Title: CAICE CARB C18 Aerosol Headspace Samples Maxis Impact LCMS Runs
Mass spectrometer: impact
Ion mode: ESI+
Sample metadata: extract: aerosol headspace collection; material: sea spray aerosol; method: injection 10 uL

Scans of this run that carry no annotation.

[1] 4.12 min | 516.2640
- 33-100%: 123.0844; 139.9968; 144.8284; 163.0795; 169.1019; 171.1484; 195.0966; 249.1200; 251.0933; 254.9809; 269.1115; 271.0992; 279.1398; 293.1369; 379.1898; 440.8173; 509.2751; 513.2748

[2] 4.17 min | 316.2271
- 33-100%: 299.2143
- 8-33%: 92.0620; 111.0791; 114.9520; 132.9582; 145.0827; 146.0756; 148.9295; 166.9490; 190.9429; 208.9638; 212.0197; 218.9495; 220.0750; 271.2209; 299.1516; 300.2188
- 0-8%: 160.9482

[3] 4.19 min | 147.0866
- 33-100%: 131.0603; 132.0681
- 8-33%: 119.0606
- 0-8%: 104.0499; 133.0717; 145.0724

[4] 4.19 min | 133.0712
- 33-100%: 56.0492; 92.0484; 93.0517; 102.1046; 118.0544; 131.0576
- 8-33%: 50.0164; 57.9546; 65.0979; 88.0572; 93.0682; 104.0468; 116.0483; 117.0596; 119.9670; 120.0084; 120.9426

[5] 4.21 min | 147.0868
- 33-100%: 131.0609; 132.0686
- 8-33%: 119.0605; 133.0722
- 0-8%: 104.0510

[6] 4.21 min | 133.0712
- 33-100%: 92.0490; 118.0533; 131.0592
- 8-33%: 62.9750; 82.0281; 93.0470; 104.0509; 105.0676; 106.0709; 117.0423; 119.0365; 119.8864

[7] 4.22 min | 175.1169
- 33-100%: 132.0689
- 8-33%: 119.0582; 131.0602; 133.0732; 145.0776
- 0-8%: 92.0471; 98.9714; 115.9626; 119.0843; 121.0454; 121.9617; 125.9156; 131.0070; 132.8503; 147.0861; 156.0239; 159.0898; 165.0279

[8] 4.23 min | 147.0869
- 33-100%: 131.0607; 132.0682
- 8-33%: 119.0605
- 0-8%: 104.0514; 133.0724

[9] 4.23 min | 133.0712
- 33-100%: 92.0466; 118.0506
- 8-33%: 50.0248; 93.0567; 97.0016; 108.0380; 121.1614; 128.0602; 131.0611

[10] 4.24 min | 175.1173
- 33-100%: 131.0614; 132.0685
- 8-33%: 119.0619; 133.0730; 145.0759
- 0-8%: 92.0522; 118.0492; 120.0607; 127.1056; 132.9581; 134.0782; 135.9534; 139.0126; 146.0816; 152.0430; 159.0931; 171.1900; 173.1060

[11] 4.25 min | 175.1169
- 33-100%: 132.0684
- 8-33%: 119.0623; 131.0599; 133.0745; 145.0749
- 0-8%: 44.9781; 80.0890; 83.0398; 83.9958; 98.9723; 104.0477; 108.9037; 118.0536; 134.0697; 155.0434; 158.9662; 159.0948; 173.1128

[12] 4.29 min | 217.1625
- 33-100%: 114.9474; 132.0675; 132.9583; 133.0730; 142.9550; 145.0773; 158.0984
- 8-33%: 104.0521; 123.0777; 131.0614; 131.9505; 132.1042; 134.9580; 139.0393; 144.0815; 150.9674; 155.9760; 160.0788

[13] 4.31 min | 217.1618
- 33-100%: 114.9475; 131.9537; 132.0686; 132.9577; 142.9541
- 8-33%: 95.1284; 98.9739; 121.1069; 131.0597; 139.0034; 145.0787; 154.0677; 156.0885; 158.0998; 164.0625; 169.0207; 169.0830; 173.9710

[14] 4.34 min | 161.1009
- 33-100%: 132.0670
- 8-33%: 63.9429; 92.0521; 98.9768; 104.0570; 110.9720; 114.9966; 117.0594; 119.0593; 123.0003; 123.1261; 129.0296; 131.0578; 133.0708; 135.0759; 145.0755; 146.0296; 146.0779

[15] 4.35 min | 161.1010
- 33-100%: 131.0623; 132.0667
- 8-33%: 98.9710; 100.9782; 107.0136; 110.9777; 118.0577; 119.0593; 124.0413; 128.0645; 130.0694; 133.0749; 134.0286; 143.0744; 144.0800; 145.0779; 146.0631; 147.0722

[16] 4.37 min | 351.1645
- 33-100%: 112.0845; 126.1255; 128.9642; 131.0571; 137.1292; 141.1117; 195.0652; 203.0193; 229.0742; 253.1065; 281.1466; 291.8396; 293.1381; 293.1830; 294.1399; 338.9865; 349.1818
- 8-33%: 180.9683

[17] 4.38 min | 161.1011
- 33-100%: 132.0683; 145.0781; 146.0842
- 8-33%: 51.0684; 115.1311; 117.0552; 117.9563; 119.0597; 121.0038; 128.0490; 129.0612; 131.0589; 133.0722; 135.1061; 141.0363; 144.0826; 148.0748; 153.0254

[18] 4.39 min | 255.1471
- 33-100%: 132.9579
- 8-33%: 89.0379; 98.9735; 103.0331; 113.0540; 114.9427; 123.0820; 133.0798; 142.9549; 143.9539; 150.9699; 155.9719; 156.8947; 158.9389; 159.1237; 173.9622; 179.1071; 194.0703

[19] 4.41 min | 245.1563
- 33-100%: 107.0852; 108.9682; 119.0577; 123.1043; 127.1123; 132.9513; 140.9680; 147.1169; 147.1375; 155.0420; 157.0182; 161.0568; 167.9120; 177.9052; 185.0750; 189.1048; 193.1336; 205.0505

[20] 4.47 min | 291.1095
- 33-100%: 108.8997; 119.0450; 128.0554; 132.9077; 146.0828; 149.0253; 161.0548; 163.0786; 165.9234; 168.9268; 171.0340; 174.1061; 175.0836; 202.1251; 227.9557; 232.0638; 249.1094; 255.1207

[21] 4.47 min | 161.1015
- 33-100%: 131.0606; 132.0705
- 8-33%: 81.0083; 98.9780; 115.0587; 118.0731; 119.0611; 121.0411; 123.0425; 125.0603; 131.8225; 131.9968; 133.0637; 142.0467; 145.0750; 146.0868; 147.0748; 159.1018

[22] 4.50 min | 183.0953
- 33-100%: 123.0797
- 8-33%: 48.0081; 95.0975; 98.9727; 104.0652; 120.0477; 121.0127; 121.1046; 125.0936; 135.1131; 137.0984; 154.9996; 156.1035; 157.0242; 170.0005; 170.1042; 171.0366; 181.1745

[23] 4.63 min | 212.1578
- 33-100%: 107.0826; 109.1003; 114.9494; 132.9572; 137.0979
- 8-33%: 86.0109; 100.0713; 111.0779; 121.1055; 123.1189; 130.9632; 131.9695; 135.0878; 138.1012; 142.9532; 150.9696; 158.9416; 172.0890

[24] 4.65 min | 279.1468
- 33-100%: 163.0753; 203.1080; 221.1167; 261.1502
- 8-33%: 112.9841; 123.0413; 123.0770; 154.9677; 157.8876; 164.0749; 172.0290; 172.9067; 189.0830; 201.0212; 213.0896; 217.0676; 235.0941; 277.1365

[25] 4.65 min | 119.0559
- 33-100%: 119.0594
- 8-33%: 69.9809; 79.9859; 92.0467; 93.0510; 98.9761; 105.0657; 112.8911; 117.0403
- 0-8%: 90.9016

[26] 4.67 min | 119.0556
- 33-100%: 57.9608; 91.0495; 92.0509

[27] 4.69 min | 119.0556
- 33-100%: 57.8972; 77.8886; 90.9281; 92.0446; 93.0527; 102.0403

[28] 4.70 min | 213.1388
- 33-100%: 132.9578; 142.9566; 150.9715
- 8-33%: 109.1044; 114.9475; 121.1052; 130.9653; 131.9487; 140.9609; 141.0270; 143.0891; 143.9497; 148.9716; 152.0529; 155.9739; 173.9577; 180.0787; 191.9725

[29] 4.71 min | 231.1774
- 33-100%: 132.0673; 145.0746
- 8-33%: 68.0478; 111.0727; 121.0235; 129.9031; 131.0599; 132.9617; 137.0940; 146.0803; 155.9742; 173.0946
- 0-8%: 111.9779; 134.0748; 151.0002; 161.0835; 211.9009; 215.1000

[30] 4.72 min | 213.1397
- 33-100%: 132.9589; 142.9549
- 8-33%: 112.9543; 113.8798; 114.9481; 121.1048; 127.9610; 130.9667; 131.9526; 132.9191; 137.0954; 149.9604; 150.9670; 151.0857; 158.0805; 158.9412; 191.0430; 211.1062

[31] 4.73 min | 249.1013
- 33-100%: 203.1051
- 8-33%: 92.0559; 109.1005; 121.0978; 123.0665; 133.0910; 150.0729; 163.0310; 165.0942; 168.9243; 171.0623; 178.0109; 179.0764; 184.0361; 203.9446; 205.9280; 209.1193; 219.0992

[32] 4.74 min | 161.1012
- 33-100%: 131.0586; 132.0681; 145.0750; 146.0810
- 8-33%: 98.9719; 102.9663; 104.0528; 104.9921; 116.9734; 119.0586; 123.0004; 133.0382; 133.0718; 141.0206; 144.9311; 145.0996; 147.0691; 159.0335

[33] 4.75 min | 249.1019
- 33-100%: 203.1049
- 8-33%: 107.0830; 123.0814; 130.0727; 130.9966; 132.9534; 134.0771; 135.0621; 150.9155; 152.0527; 156.9916; 160.9192; 165.9206; 167.9212; 178.9203; 185.9261; 226.9691; 231.1069

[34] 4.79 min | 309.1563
- 33-100%: 137.0267; 154.0529; 179.0553; 183.0959; 191.0264; 195.0604; 207.0655; 210.1205; 251.1269; 252.1391; 253.1048; 254.1140
- 8-33%: 93.0700; 101.9980; 121.0847; 139.1110; 141.0245; 150.0973

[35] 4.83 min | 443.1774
- 33-100%: 227.0641; 241.0744; 242.0779; 259.0907; 277.0980
- 8-33%: 139.9853; 184.0205; 191.9791; 203.0849; 228.0599; 230.0630; 260.0979; 271.1514; 279.9183; 285.9390; 323.1619; 340.0096; 347.0603

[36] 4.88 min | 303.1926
- 33-100%: 132.0681; 243.1875
- 8-33%: 112.9904; 131.0686; 133.0695; 145.0745; 150.9955; 151.9917; 157.0766; 158.0826; 166.0371; 167.0452; 185.0333; 201.1538; 227.1358; 244.1926; 259.2491; 278.0955

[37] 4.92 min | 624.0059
- 33-100%: 622.0286
- 8-33%: 540.0029
- 0-8%: 393.9745; 415.9695; 455.9870; 475.9861; 477.9903; 558.0189

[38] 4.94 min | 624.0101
- 33-100%: 622.0287
- 8-33%: 540.0096
- 0-8%: 393.9735; 413.9815; 415.9718; 455.9906; 457.9808; 475.9996; 477.9945; 541.0044; 558.0219

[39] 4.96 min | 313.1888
- 33-100%: 124.0793; 132.9536; 135.0484; 145.0655; 146.9422; 149.0712; 153.8656; 171.0861; 173.0553; 185.1090; 193.0273; 195.1328; 205.0346; 211.1289; 226.0955; 228.1123; 232.1426; 271.0790

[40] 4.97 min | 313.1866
- 33-100%: 115.0565; 123.1197; 129.0682; 141.0954; 157.0864; 161.9159; 163.0289; 169.0218; 205.0048; 271.1593; 272.1322; 287.9866
- 8-33%: 141.1191; 149.0881; 181.1049; 185.9866; 206.0739; 227.9501

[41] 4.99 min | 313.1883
- 33-100%: 271.1479
- 8-33%: 97.9676; 98.9840; 111.0225; 133.0820; 148.9400; 170.1042; 179.1033; 185.9313; 191.1283; 211.1259; 212.1645; 239.0159; 243.0851; 247.0761; 250.2967; 254.1528; 265.1107

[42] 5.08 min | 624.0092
- 33-100%: 622.0302
- 8-33%: 540.0031
- 0-8%: 331.9499; 393.9715; 415.9757; 475.9948; 477.9887; 541.0114; 558.0131

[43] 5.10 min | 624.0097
- 33-100%: 622.0294
- 8-33%: 540.0061
- 0-8%: 331.9514; 393.9712; 395.9656; 455.9878; 457.9774; 475.9983; 477.9991; 541.0083; 558.0168

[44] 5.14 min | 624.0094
- 33-100%: 622.0295
- 8-33%: 477.9900; 540.0042
- 0-8%: 331.9487; 413.9840; 415.9722; 455.9831; 475.9895; 541.0080; 558.0132

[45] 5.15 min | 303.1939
- 33-100%: 173.0744; 191.0823
- 8-33%: 119.0559; 121.1023; 124.0304; 131.0605; 132.9604; 136.8662; 145.0758; 152.0798; 157.0988; 163.1099; 174.0745; 176.9382; 190.9539; 219.8714; 227.8869; 258.1597

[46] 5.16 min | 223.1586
- 33-100%: 149.0238
- 8-33%: 93.0313; 97.9951; 108.0897; 115.0095; 119.0734; 121.0313; 140.9561; 150.0261; 158.9651; 161.0516; 167.0420; 168.0897; 171.0521; 177.1366; 185.9160; 187.9633; 211.0882

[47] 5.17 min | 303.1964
- 33-100%: 173.0727; 191.0833
- 8-33%: 131.0611; 132.0616; 143.0983; 145.0765; 151.1095; 174.0734; 192.0878; 212.2423; 248.8762
- 0-8%: 158.0772; 159.9932; 171.1169; 199.9930; 204.9646; 223.0137; 273.1713

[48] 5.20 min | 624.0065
- 33-100%: 622.0276
- 8-33%: 540.0054
- 0-8%: 269.9404; 331.9536; 393.9746; 413.9767; 415.9670; 455.9894; 475.9953; 477.9883; 541.0090; 558.0195

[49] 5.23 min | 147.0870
- 33-100%: 131.0613; 132.0684
- 8-33%: 119.0613; 133.0710
- 0-8%: 92.0547; 104.0498; 120.0619

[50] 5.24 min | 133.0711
- 33-100%: 92.0495; 127.9051; 131.0609
- 8-33%: 91.8673; 93.0613; 102.0303; 104.0539; 114.9435; 115.0438; 118.0513

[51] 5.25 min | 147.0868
- 33-100%: 131.0611; 132.0687
- 8-33%: 119.0605; 133.0706
- 0-8%: 92.0493; 104.0495

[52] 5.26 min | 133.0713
- 33-100%: 92.0479; 131.0582
- 8-33%: 57.9713; 93.0553; 106.0607; 112.0937; 112.9248; 118.0471; 119.0519

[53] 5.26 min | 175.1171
- 33-100%: 132.0682
- 8-33%: 131.0608; 133.0716; 145.0781
- 0-8%: 52.9603; 68.9977; 92.0465; 98.9739; 104.0542; 114.9478; 116.0848; 119.0602; 124.8313; 139.0066; 145.0088; 146.0908; 159.0947; 173.0633

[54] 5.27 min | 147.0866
- 33-100%: 131.0608; 132.0686
- 8-33%: 119.0612; 133.0712
- 0-8%: 104.0498

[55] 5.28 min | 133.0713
- 33-100%: 92.0487; 131.0567
- 8-33%: 50.0094; 60.0721; 69.0654; 83.0199; 92.1152; 93.0508; 98.0916; 104.0428; 113.0773; 117.0509; 118.0525; 119.0582

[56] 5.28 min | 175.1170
- 33-100%: 131.0600; 132.0692
- 8-33%: 119.0615; 133.0710; 145.0774
- 0-8%: 72.9412; 94.9985; 98.9711; 107.0842; 117.0696; 117.8894; 125.0179; 134.0708; 139.0085; 146.0812; 157.9524; 158.0824; 159.0985

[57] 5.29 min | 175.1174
- 33-100%: 132.0688
- 8-33%: 119.0611; 131.0615; 133.0737; 145.0763
- 0-8%: 81.0028; 90.9488; 92.0598; 93.0528; 98.9771; 104.0479; 114.8688; 127.9769; 130.0845; 132.0287; 146.0813; 159.0938; 160.0864

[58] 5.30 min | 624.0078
- 33-100%: 622.0298
- 8-33%: 540.0073
- 0-8%: 331.9554; 393.9781; 413.9743; 415.9706; 455.9873; 477.9904; 541.0118; 558.0151

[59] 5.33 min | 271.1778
- 33-100%: 91.0572; 97.0995; 110.1003; 113.9648; 123.0814; 127.9635; 132.0036; 150.9489; 154.8562; 160.1293; 168.0768; 168.9217; 179.9105; 182.0534; 209.9226; 211.1264; 224.2035; 249.0083

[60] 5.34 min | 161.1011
- 33-100%: 132.0664
- 8-33%: 82.8696; 97.0623; 98.9728; 117.0768; 126.0741; 131.0579; 133.0720; 137.0291; 145.0766
- 0-8%: 96.9976; 104.9943; 114.9989; 119.0214; 128.0647; 138.0787; 146.0859; 147.0867

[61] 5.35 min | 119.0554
- 33-100%: 92.0468; 102.0323; 102.9645

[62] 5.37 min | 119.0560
- 33-100%: 119.0598
- 8-33%: 64.0369; 92.0494; 117.0467

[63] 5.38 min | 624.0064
- 33-100%: 622.0303
- 8-33%: 540.0059
- 0-8%: 393.9690; 415.9751; 455.9837; 475.9973; 477.9863; 540.9986; 558.0135

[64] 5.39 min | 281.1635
- 33-100%: 171.0647
- 8-33%: 98.9780; 99.0789; 111.0791; 124.0615; 139.0807; 155.0567; 156.8893; 171.0938; 172.0680; 173.0816; 174.9058; 182.8808; 191.1035; 192.9178; 201.0464; 209.0880; 255.1596

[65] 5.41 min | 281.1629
- 33-100%: 171.0626
- 8-33%: 98.9747; 115.9648; 128.0018; 132.0493; 144.0445; 147.0946; 173.0737; 173.9670; 174.9967; 177.0123; 183.0660; 192.9139; 199.0071; 200.8998; 219.0930; 237.0968; 279.1597

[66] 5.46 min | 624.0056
- 33-100%: 622.0290
- 8-33%: 540.0057
- 0-8%: 331.9498; 393.9702; 395.9641; 413.9794; 415.9720; 455.9916; 475.9913; 477.9884; 541.0204; 558.0199; 622.1374

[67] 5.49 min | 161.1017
- 33-100%: 131.0621; 132.0691; 145.0754
- 8-33%: 95.9701; 98.9770; 104.0448; 104.9984; 108.9639; 115.0501; 116.9843; 119.0571; 120.0498; 123.0137; 124.9890; 131.0867; 132.1042; 133.0704; 146.0818

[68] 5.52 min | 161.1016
- 33-100%: 132.0686
- 8-33%: 98.9787; 107.0727; 111.0161; 115.0521; 131.0604; 133.0675; 145.0797; 146.0811; 147.0842
- 0-8%: 59.0651; 71.8919; 88.9214; 90.9564; 129.0794; 146.0273; 152.0552; 155.0368

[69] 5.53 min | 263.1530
- 33-100%: 98.9898; 107.0460; 112.9184; 112.9924; 122.0429; 123.1350; 124.0570; 131.9489; 132.0013; 132.0698; 141.0741; 158.0737; 171.9140; 190.9825; 192.0089; 196.0051; 205.1210; 219.1289

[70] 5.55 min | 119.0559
- 33-100%: 119.0598
- 8-33%: 84.0159; 92.0519; 117.0488
- 0-8%: 92.0830; 93.0432; 106.0607

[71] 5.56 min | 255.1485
- 33-100%: 132.9587; 142.9594
- 8-33%: 98.9777; 107.0832; 109.1059; 130.9630; 131.9500; 133.9592; 155.0468; 165.0688; 165.1072; 167.0035; 172.9665; 173.9565; 175.1093; 176.1086; 185.0548; 245.0796

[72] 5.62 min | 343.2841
- 33-100%: 240.2329
- 8-33%: 144.0611; 183.1736; 241.2335
- 0-8%: 101.0143; 109.0967; 147.0746; 150.9977; 165.0710; 184.9491; 190.9769; 191.1171; 205.0701; 240.2839; 243.0220; 243.2336; 251.8751; 330.9323

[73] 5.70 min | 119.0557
- 33-100%: 92.0496; 93.0505
- 8-33%: 58.9475; 70.8770; 91.0418; 102.0382

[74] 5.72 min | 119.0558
- 33-100%: 51.9117; 64.8910; 92.0478; 105.0267; 105.0695; 106.0646
